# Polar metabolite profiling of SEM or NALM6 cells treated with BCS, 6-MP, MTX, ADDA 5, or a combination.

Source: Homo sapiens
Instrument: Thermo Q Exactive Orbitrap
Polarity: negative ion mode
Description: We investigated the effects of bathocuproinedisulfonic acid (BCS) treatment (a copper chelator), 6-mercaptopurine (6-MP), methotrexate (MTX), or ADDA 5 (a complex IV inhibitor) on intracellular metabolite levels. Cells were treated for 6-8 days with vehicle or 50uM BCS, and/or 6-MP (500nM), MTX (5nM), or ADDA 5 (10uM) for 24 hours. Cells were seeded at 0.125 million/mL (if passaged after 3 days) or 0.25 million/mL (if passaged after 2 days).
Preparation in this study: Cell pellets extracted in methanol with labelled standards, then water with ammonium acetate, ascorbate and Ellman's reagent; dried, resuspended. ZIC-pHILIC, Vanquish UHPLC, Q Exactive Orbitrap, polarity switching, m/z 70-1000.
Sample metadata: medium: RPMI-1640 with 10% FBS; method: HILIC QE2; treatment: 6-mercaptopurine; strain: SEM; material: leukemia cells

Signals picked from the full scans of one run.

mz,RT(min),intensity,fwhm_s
686.781,18.82,4.2e5,18
294.921,18.82,4.2e5,28
932.698,18.82,3.6e5,22
825.230,18.82,3.6e5,29
156.956,18.82,2.8e5,22
489.854,18.82,2.8e5,16
383.889,18.82,2.7e5,22
294.890,18.82,2.5e5,26
440.893,18.82,2.2e5,23
335.058,18.82,2.0e5,15
136.042,18.82,1.7e5,7
481.888,18.82,1.7e5,22
296.908,18.84,9.3e5,28
547.828,18.84,7.4e5,25
294.887,18.84,3.7e5,27
653.797,18.84,2.8e5,17
791.743,18.85,2.1e6,23
206.951,18.85,2.0e6,33
343.897,18.85,8.5e5,23
950.692,18.85,6.3e5,23
220.919,18.85,5.4e5,3
560.818,18.85,4.0e5,19
334.880,18.85,3.5e5,26
825.063,18.85,3.3e5,6
454.853,18.85,1.9e5,7
348.888,18.87,1.1e6,24
190.956,18.87,7.9e5,32
228.944,18.87,6.9e5,29
228.942,18.87,6.0e5,14
845.228,18.87,3.8e5,22
82.973,18.87,2.7e5,28
898.209,18.87,2.7e5,10
188.931,18.87,2.6e5,13
103.414,18.87,2.2e5,7
134.975,18.87,2.0e5,35
460.823,18.87,1.7e5,20
270.929,18.90,6.5e5,27
732.094,18.90,5.6e5,7
122.964,18.90,3.0e5,9
268.909,18.90,2.1e5,28
228.917,18.90,2.0e5,10
387.879,18.90,1.8e5,4
165.974,18.90,1.8e5,20
228.842,18.92,3.1e5,5
268.940,18.92,2.1e5,7
229.022,18.94,2.5e5,10
162.955,18.97,5.9e5,7
895.373,18.97,2.4e5,22
127.005,18.97,1.9e5,6
122.974,18.99,2.3e5,15
122.964,18.99,2.3e5,15
162.955,19.02,5.3e5,9
111.010,19.02,3.9e5,16
162.906,19.02,3.3e5,10
118.943,19.07,1.7e5,30
732.094,19.09,2.2e5,9
140.980,19.11,1.6e6,13
163.017,19.11,2.1e5,10
138.943,19.19,4.8e5,6
162.955,19.19,2.1e5,10
673.770,19.21,2.2e5,9
693.766,19.23,2.2e5,7
726.750,19.24,2.5e5,7
620.786,19.24,2.4e5,7
746.746,19.24,2.1e5,9
779.734,19.24,1.9e5,7
375.869,19.26,3.1e5,9
355.873,19.26,4.2e5,9
840.704,19.26,3.7e5,9
734.738,19.26,2.6e5,9
640.782,19.26,2.5e5,9
946.669,19.26,2.2e5,9
408.855,19.28,4.0e5,9
628.773,19.28,4.0e5,8
562.800,19.28,2.6e5,11
522.806,19.29,3.9e5,11
284.898,19.29,2.1e5,12
350.871,19.31,1.3e6,12
456.835,19.31,6.7e5,11
310.878,19.31,1.8e6,12
416.842,19.31,1.3e6,11
856.678,19.31,2.2e5,8
363.860,19.31,2.1e5,7
644.747,19.33,2.5e5,8
578.774,19.33,1.9e5,8
538.780,19.34,3.0e5,8
424.829,19.34,1.9e5,8
472.809,19.36,4.2e5,9
178.935,19.36,2.1e6,20
366.845,19.36,7.7e5,11
432.816,19.36,7.4e5,9
660.721,19.36,2.0e5,6
488.783,19.38,3.2e5,11
554.756,19.38,2.4e5,9
326.852,19.39,1.1e6,13
448.790,19.41,5.6e5,11
140.941,19.41,2.2e5,24
570.729,19.41,2.1e5,9
182.932,19.44,7.3e5,24
382.819,19.44,6.5e5,14
260.880,19.46,1.8e6,17
504.757,19.46,2.8e5,12
586.703,19.48,2.1e5,12
194.909,19.49,5.0e5,24
228.932,19.54,3.2e5,3
161.959,19.54,2.0e5,24
72.970,19.59,1.6e6,32
156.915,19.59,1.8e5,23
618.652,19.59,1.8e5,29
95.986,19.62,1.4e6,32
292.828,19.62,7.9e5,25
154.917,19.64,1.1e6,26
139.977,19.64,9.5e5,32
198.906,19.64,9.1e5,26
414.766,19.64,5.0e5,30
118.959,19.64,3.7e5,34
374.774,19.66,5.0e5,23
294.826,19.66,2.1e5,24
496.712,19.72,3.7e5,25
430.740,19.77,2.2e5,21
162.961,19.90,3.6e5,6
310.878,19.90,2.0e5,3
